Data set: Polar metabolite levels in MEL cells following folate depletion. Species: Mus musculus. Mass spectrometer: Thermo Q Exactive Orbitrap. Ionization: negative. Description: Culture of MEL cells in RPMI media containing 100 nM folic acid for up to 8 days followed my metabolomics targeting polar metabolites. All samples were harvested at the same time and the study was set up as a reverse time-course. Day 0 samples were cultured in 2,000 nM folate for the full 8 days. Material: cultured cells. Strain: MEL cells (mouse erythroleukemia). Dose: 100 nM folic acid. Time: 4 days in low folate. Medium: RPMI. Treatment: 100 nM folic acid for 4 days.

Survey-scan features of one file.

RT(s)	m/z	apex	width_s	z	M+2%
282	210.987	1.7e5	22	-	-
282	381.033	1.4e5	28	-	-
282	389.018	1.1e5	19	-	-
282	301.141	6.1e4	33	-	-
282	138.988	4.8e4	206	-	-
282	316.951	4.1e4	20	-	-
282	235.135	3.9e4	29	-	-
282	477.054	3.7e4	19	-	-
282	325.005	2.8e4	19	-	-
284	90.028	1.1e5	29	-	-
284	395.048	6.4e4	32	-	-
284	501.181	5.8e4	22	-	-
284	300.988	4.3e4	17	-	-
284	132.868	3.0e4	12	-	-
285	250.979	6.4e4	32	-	-
285	140.072	3.6e4	12	-	-
285	192.104	3.2e4	38	-	-
285	91.029	2.9e4	23	-	-
285	433.025	2.8e4	10	-	-
285	313.175	2.8e4	9	-	-
285	119.024	2.8e4	16	-	-
285	313.239	2.5e4	17	-	-
287	243.052	4.6e4	25	-	-
287	112.052	3.2e4	7	-	-
287	764.529	2.7e4	20	-	-
287	178.073	2.6e4	13	-	-
288	115.004	1.9e5	13	-	-
288	147.045	8.6e4	7	-	-
288	311.296	4.4e4	197	-	-
288	175.062	3.7e4	54	-	-
288	234.151	2.9e4	127	-	-
289	99.009	5.5e5	61	1	-
289	101.025	3.3e5	46	-	-
289	129.024	5.8e4	61	-	-
289	174.091	5.5e4	12	-	-
289	85.005	4.4e4	99	-	-
289	388.022	3.1e4	17	-	-
289	275.169	3.0e4	10	-	-
289	180.077	2.8e4	16	-	-
291	133.051	4.9e4	41	-	-
291	200.174	3.1e4	33	-	-
291	145.984	3.1e4	22	-	-
291	160.970	2.9e4	44	-	-
291	873.677	2.8e4	14	-	-
292	174.106	4.7e4	13	-	-
292	254.081	3.0e4	23	-	-
292	193.087	2.8e4	20	-	-
294	156.076	1.4e5	19	-	-
294	174.107	7.7e4	17	-	-
294	176.104	5.0e4	17	-	-
294	204.065	3.1e4	16	-	-
294	804.583	3.1e4	7	-	-
294	848.604	2.9e4	9	-	-
294	243.063	2.8e4	12	-	-
294	385.094	2.6e4	12	-	-
295	147.046	1.2e5	13	-	-
295	214.092	4.7e4	22	-	-
295	373.973	3.2e4	77	-	-
295	220.147	2.8e4	44	-	-
295	297.281	2.7e4	26	-	-
295	260.130	2.7e4	22	-	-
297	187.073	6.7e4	58	-	-
297	190.018	5.9e4	20	-	-
297	295.996	4.7e4	52	-	-
297	167.070	3.4e4	13	-	-
297	255.124	3.2e4	20	-	-
297	113.061	3.0e4	28	-	-
297	307.156	3.0e4	9	-	-
297	185.112	2.9e4	30	-	-
297	164.021	2.5e4	22	-	-
298	226.109	3.4e4	96	-	-
298	227.166	2.8e4	14	-	-
300	135.971	4.3e5	127	-	-
300	344.148	7.4e4	52	-	-
300	245.078	6.5e4	17	-	-
300	288.121	4.3e4	36	-	-
300	257.925	3.9e4	112	-	-
300	778.567	3.4e4	36	-	-
300	150.002	2.8e4	12	-	-
300	102.020	2.8e4	17	-	-
300	164.036	2.8e4	32	-	-
300	126.056	2.5e4	22	-	-
301	130.051	4.8e5	46	1	-
301	148.008	1.5e5	41	-	-
301	216.088	6.5e4	48	-	-
301	125.900	5.5e4	22	-	-
301	148.953	2.8e4	25	-	-
301	101.989	2.5e4	36	-	-
302	122.968	5.0e5	15	-	-
302	252.111	4.5e4	20	-	-
302	129.031	3.5e4	45	-	-
308	86.025	5.7e4	26	-	-
308	112.041	5.4e4	89	-	-
308	100.041	4.7e4	248	-	-
308	307.156	2.9e4	23	-	-
308	263.129	2.9e4	36	-	-
308	260.929	2.5e4	28	-	-
308	152.535	2.5e4	9	-	-
310	181.051	2.1e5	36	1	-
310	190.073	8.4e4	49	-	-
310	129.014	5.6e4	20	-	-
310	197.082	3.3e4	70	-	-
310	242.008	2.8e4	6	-	-
310	220.888	2.7e4	18	-	-
310	310.176	2.6e4	17	-	-
310	99.045	2.6e4	23	-	-
310	172.002	2.5e4	35	-	-
311	116.960	5.2e5	103	-	-
311	232.925	4.9e5	6	-	-
311	96.978	4.3e5	10	-	-
311	154.948	1.6e5	9	-	-
311	194.940	1.5e5	9	-	-
311	173.958	1.4e5	6	-	-
311	310.903	1.2e5	12	-	-
311	370.870	9.0e4	12	-	-
311	174.955	7.3e4	28	-	-
311	140.966	6.5e4	93	-	-
311	292.892	4.6e4	9	-	-
311	95.011	3.4e4	62	-	-
311	191.011	3.3e4	13	-	-
311	244.131	3.1e4	12	-	-
311	289.993	2.9e4	20	-	-
311	154.960	2.7e4	28	-	-
311	223.135	2.5e4	15	-	-
313	135.067	5.0e4	16	-	-
313	132.868	3.3e4	44	-	-
313	272.884	3.2e4	33	-	-
313	339.328	2.5e4	22	-	-
313	395.391	2.4e4	19	-	-
314	155.108	2.9e4	28	-	-
316	137.105	3.5e5	6	-	-
316	226.084	2.8e5	18	1	-
316	258.968	4.8e4	23	-	-
317	372.972	2.2e5	74	-	-
317	256.971	1.2e5	26	-	-
318	82.954	1.9e5	26	-	-
318	91.040	1.4e5	20	-	-
318	84.951	7.0e4	23	-	-
318	272.966	2.6e4	25	-	-
320	131.091	4.2e5	6	-	-
320	140.048	9.5e4	17	-	-
320	110.036	4.2e4	25	-	-
320	151.052	2.9e4	13	-	-
320	248.066	2.5e4	12	-	-
321	94.956	2.8e4	17	-	-
323	328.046	9.9e4	54	-	-
324	371.976	7.9e4	58	-	-
324	80.012	6.0e4	214	-	-
324	219.052	3.6e4	28	-	-
324	137.967	2.8e4	52	-	-
324	227.130	2.5e4	10	-	-
324	229.145	2.5e4	12	-	-
326	385.094	3.4e4	42	-	-
326	102.990	3.3e4	15	-	-
326	275.169	2.8e4	28	-	-
326	225.150	2.5e4	23	-	-
327	146.966	5.2e4	27	-	-
327	130.080	4.8e4	23	-	-
327	250.146	3.9e4	25	-	-
327	228.010	2.6e4	26	-	-
329	130.082	1.5e5	14	-	-
329	206.047	7.9e4	192	-	-
329	242.008	5.7e4	29	-	-
329	316.027	4.4e4	49	-	-
329	485.186	4.3e4	12	-	-
329	155.023	4.0e4	12	-	-
329	154.051	3.3e4	26	-	-
329	192.104	2.9e4	19	-	-
329	95.986	2.9e4	28	-	-
330	114.020	2.4e5	82	-	-
330	293.998	2.2e5	81	-	-
330	130.040	7.5e4	19	-	-
330	215.013	7.4e4	10	-	-
330	130.127	6.1e4	19	-	-
330	397.228	4.7e4	25	-	-
330	139.976	4.5e4	230	-	-
330	113.061	3.1e4	23	-	-
330	130.105	2.9e4	10	-	-
330	252.074	2.8e4	25	-	-
330	164.057	2.8e4	10	-	-
330	439.166	2.7e4	14	-	-
330	145.984	2.6e4	44	-	-
330	95.006	2.6e4	27	-	-
330	242.104	2.6e4	14	-	-
332	96.978	4.4e5	17	-	-
332	148.034	8.5e4	20	-	-
332	304.105	5.1e4	23	-	-
332	226.076	5.1e4	12	-	-
332	188.078	4.5e4	16	-	-
332	252.995	4.3e4	39	-	-
332	219.078	3.9e4	23	-	-
332	200.942	3.3e4	14	-	-
332	151.040	2.6e4	26	-	-
333	136.101	3.0e5	20	-	-
333	96.970	2.2e5	122	-	-
333	158.083	8.5e4	19	-	-
333	259.964	7.2e4	29	-	-
333	347.044	7.0e4	17	-	-
333	170.080	4.8e4	12	-	-
333	140.036	3.5e4	65	-	-
333	166.015	2.5e4	17	-	-
334	131.085	1.5e5	16	-	-
334	129.025	8.7e4	55	-	-
334	197.959	5.5e4	162	-	-
334	793.550	3.9e4	16	-	-
334	351.114	3.2e4	42	-	-
334	126.031	3.2e4	23	-	-
334	296.999	3.1e4	32	-	-
334	216.020	2.9e4	12	-	-
334	185.112	2.8e4	42	-	-
334	310.176	2.8e4	17	-	-
334	241.182	2.7e4	10	-	-
336	193.072	3.4e5	16	1	-
336	130.092	2.0e5	19	-	-
336	89.002	9.9e4	6	-	-
336	188.021	7.8e4	57	-	-
336	136.108	7.4e4	17	-	-
336	105.936	5.7e4	203	-	-
336	283.165	4.1e4	16	-	-
336	145.034	3.9e4	69	-	-
336	199.062	3.6e4	13	-	-
336	208.078	3.5e4	14	-	-
336	215.093	3.0e4	33	-	-
336	129.030	2.9e4	20	-	-
336	148.026	2.5e4	19	-	-
337	89.047	9.4e4	36	-	-
337	269.027	8.8e4	27	-	-
337	94.984	7.5e4	20	-	-
337	130.038	7.2e4	12	-	-
337	245.048	6.3e4	19	-	-
337	398.059	4.7e4	39	-	-
337	89.033	3.6e4	16	-	-
337	127.040	3.6e4	16	-	-
337	297.918	3.0e4	13	-	-
337	263.130	2.5e4	23	-	-
339	257.090	3.3e5	17	1	-
339	130.084	1.2e5	7	-	-
339	306.078	7.2e4	26	-	-
339	209.990	5.2e4	60	-	-
339	251.016	4.3e4	27	-	-
339	213.078	4.2e4	17	-	-
339	233.925	3.5e4	23	-	-
339	172.143	3.0e4	19	-	-
339	213.012	3.0e4	10	-	-
339	241.109	2.5e4	17	-	-
340	114.936	1.3e5	20	-	-
340	146.046	1.0e5	56	-	-
340	201.024	3.7e4	16	-	-
340	195.906	3.6e4	10	-	-
342	94.993	9.0e4	35	-	-
342	253.094	4.6e4	9	-	-
342	330.132	3.6e4	12	-	-
342	311.297	2.7e4	13	-	-
342	214.084	2.6e4	16	-	-
343	156.944	1.0e5	65	-	-
343	192.043	3.2e4	12	-	-
343	192.104	3.1e4	9	-	-
343	179.057	2.7e4	9	-	-
344	89.002	9.6e4	29	-	-
344	126.020	8.1e4	88	-	-
344	89.053	7.9e4	9	-	-
344	127.052	3.9e4	71	-	-
344	183.103	3.9e4	17	-	-
344	154.960	3.0e4	9	-	-
346	144.976	2.6e5	45	-	-
346	252.995	3.6e4	13	-	-
346	204.089	3.2e4	19	-	-
347	88.997	1.0e5	22	-	-
347	89.031	3.6e4	27	-	-
347	145.051	3.4e4	12	-	-
349	142.999	1.4e5	14	-	-
349	295.183	3.5e4	9	-	-
349	144.067	3.0e4	56	-	-
349	199.135	2.9e4	13	-	-
349	138.056	2.7e4	10	-	-
350	74.994	7.0e4	84	-	-
350	94.984	4.7e4	9	-	-
350	89.034	4.4e4	32	-	-
350	89.015	4.1e4	20	-	-
350	148.953	3.2e4	10	-	-
352	85.005	4.2e4	7	-	-
352	89.017	3.9e4	29	-	-
352	313.090	3.9e4	17	-	-
352	137.987	3.1e4	27	-	-
352	139.052	2.7e4	14	-	-
352	187.062	2.7e4	40	-	-
353	89.052	9.2e4	14	-	-
353	125.900	6.5e4	27	-	-
353	110.036	5.9e4	20	-	-
353	296.991	3.4e4	26	-	-
355	182.989	7.1e4	23	-	-
355	104.036	2.5e4	14	-	-
356	129.025	8.4e4	23	-	-
356	250.039	7.0e4	47	-	-
356	288.987	4.2e4	24	-	-
356	188.078	3.0e4	17	-	-
357	261.007	8.2e4	33	-	-
357	146.025	4.2e4	11	-	-
357	166.051	3.9e4	37	-	-
359	125.047	4.5e5	17	-	-
359	210.983	2.0e5	113	-	-
359	130.082	1.6e5	13	-	-
359	352.215	3.5e4	10	-	-
359	247.063	3.2e4	23	-	-
360	142.015	8.9e4	62	-	-
360	114.936	8.1e4	22	-	-
360	287.058	7.7e4	46	-	-
360	130.094	6.5e4	17	-	-
360	128.072	4.1e4	13	-	-
360	130.096	4.0e4	17	-	-
360	107.934	2.9e4	19	-	-
362	130.083	1.5e5	13	-	-
362	352.090	1.2e5	20	-	-
362	217.084	1.0e5	76	-	-
362	334.079	8.3e4	19	-	-
362	130.128	5.1e4	19	-	-
362	125.036	3.9e4	32	-	-
362	139.109	3.6e4	16	-	-
362	136.108	3.5e4	13	-	-
362	154.051	2.6e4	24	-	-
363	130.084	8.9e4	6	-	-
363	134.048	7.4e4	23	-	-
363	274.021	4.4e4	62	-	-
363	129.031	3.3e4	17	-	-
365	191.010	7.2e4	13	-	-
365	258.080	3.9e4	13	-	-
366	123.902	1.8e5	69	-	-
366	88.997	9.4e4	33	-	-
366	89.003	8.5e4	13	-	-
366	191.091	3.5e4	23	-	-
367	267.074	1.1e5	23	-	-
367	232.047	9.5e4	39	-	-
367	156.031	9.3e4	66	-	-
367	136.992	4.2e4	24	-	-
367	132.868	4.2e4	23	-	-
369	89.047	8.4e4	17	-	-
369	238.010	3.5e4	26	-	-
369	279.063	3.0e4	7	-	-
369	127.077	2.8e4	24	-	-
370	91.029	2.7e5	79	-	-
370	125.900	7.6e4	24	-	-
370	235.027	4.8e4	32	-	-
370	99.020	3.2e4	6	-	-
372	159.030	6.8e4	23	-	-
372	459.328	5.6e4	42	-	-
372	233.047	4.1e4	7	-	-
372	155.023	4.0e4	40	-	-
373	213.002	1.5e5	90	-	-
373	129.014	1.4e5	17	-	-
373	288.930	5.2e4	35	-	-
373	127.898	4.6e4	52	-	-
373	325.042	4.3e4	40	-	-
375	199.013	2.5e5	37	-	-
375	386.036	7.4e4	27	-	-
375	124.041	6.4e4	19	-	-
375	128.980	5.5e4	33	-	-
375	128.971	5.1e4	36	-	-
375	188.050	5.0e4	30	-	-
375	137.004	4.6e4	22	-	-
375	388.023	3.3e4	7	-	-
376	152.981	1.3e5	19	-	-
376	141.020	1.2e5	22	-	-
376	354.962	7.3e4	38	-	-
376	270.947	5.9e4	35	-	-
376	102.028	4.6e4	37	-	-
376	190.949	4.4e4	16	-	-
376	531.228	3.7e4	32	-	-
376	136.986	3.4e4	9	-	-
378	393.039	1.2e5	19	-	-
378	154.999	8.4e4	36	-	-
378	149.047	8.2e4	7	-	-
378	152.036	6.9e4	27	-	-
378	129.059	6.5e4	30	-	-
378	121.032	6.2e4	63	-	-
378	129.068	6.1e4	16	-	-
378	469.011	5.8e4	38	-	-
378	275.041	5.7e4	26	-	-
378	363.022	5.1e4	20	-	-
378	145.011	4.9e4	16	-	-
378	371.976	4.9e4	38	-	-
378	316.049	4.8e4	23	-	-
379	194.992	4.2e5	35	-	-
379	369.009	2.8e5	24	-	-
379	89.028	2.4e5	30	-	-
379	250.057	1.5e5	33	-	-
379	308.987	1.1e5	23	-	-
379	517.212	1.1e5	23	-	-
379	503.197	8.4e4	22	-	-
379	144.007	6.6e4	32	-	-
379	130.999	6.3e4	43	-	-
379	287.022	5.9e4	27	-	-
379	227.003	5.7e4	22	-	-
379	332.985	5.6e4	26	-	-
379	274.982	4.3e4	43	-	-
379	346.043	4.2e4	13	-	-
380	135.971	3.9e5	116	-	-
380	214.120	3.2e5	23	-	-
380	288.054	2.7e5	33	-	-
380	385.026	2.2e5	26	-	-
380	172.026	2.0e5	72	-	-
